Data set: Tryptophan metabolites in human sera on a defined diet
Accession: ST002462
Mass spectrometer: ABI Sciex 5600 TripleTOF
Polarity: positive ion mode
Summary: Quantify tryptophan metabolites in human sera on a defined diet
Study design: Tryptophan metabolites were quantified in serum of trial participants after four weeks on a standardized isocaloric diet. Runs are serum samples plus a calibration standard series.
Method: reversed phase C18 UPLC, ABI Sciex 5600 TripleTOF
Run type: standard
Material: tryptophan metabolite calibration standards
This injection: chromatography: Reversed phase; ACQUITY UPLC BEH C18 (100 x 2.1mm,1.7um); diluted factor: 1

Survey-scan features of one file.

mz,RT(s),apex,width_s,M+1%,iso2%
444.399,1030,1.9e2,7,-,-
455.376,1030,1.9e2,23,-,-
471.288,1030,1.9e2,23,-,-
442.362,1030,1.8e2,30,-,-
461.389,1030,1.7e2,11,-,-
410.312,1030,1.5e2,14,-,-
239.264,1030,1.3e2,37,-,-
368.348,1030,1.3e2,32,-,-
371.210,1030,1.3e2,25,-,-
321.279,1030,1.2e2,18,-,-
277.212,1030,1.2e2,21,-,-
256.295,1030,1.2e2,9,-,-
309.243,1030,1.2e2,78,-,-
388.305,1030,1.1e2,34,-,-
469.391,1030,1.0e2,23,-,-
477.373,1030,1.0e2,21,-,-
121.039,1030,9.1e1,41,-,-
339.220,1030,8.6e1,16,-,-
395.218,1030,8.3e1,16,-,-
205.004,1030,7.4e1,25,-,-
239.098,1030,6.5e1,28,-,-
359.361,1033,1.2e2,21,-,-
333.322,1033,8.0e1,11,-,-
270.310,1035,1.6e2,23,-,-
419.297,1035,1.6e2,16,-,-
359.184,1035,1.5e2,18,-,-
339.388,1035,1.4e2,30,-,-
473.290,1035,1.2e2,32,-,-
229.234,1035,1.2e2,16,-,-
405.326,1035,1.2e2,23,-,-
302.182,1035,1.1e2,28,-,-
297.168,1035,8.7e1,28,-,-
235.233,1035,6.1e1,16,-,-
265.135,1037,1.5e2,46,-,-
220.015,1037,1.4e2,30,-,-
342.200,1037,1.3e2,37,-,-
211.193,1037,1.2e2,60,-,-
271.298,1037,9.3e1,25,-,-
279.129,1040,1.8e2,32,31,-
242.313,1040,1.6e2,39,-,-
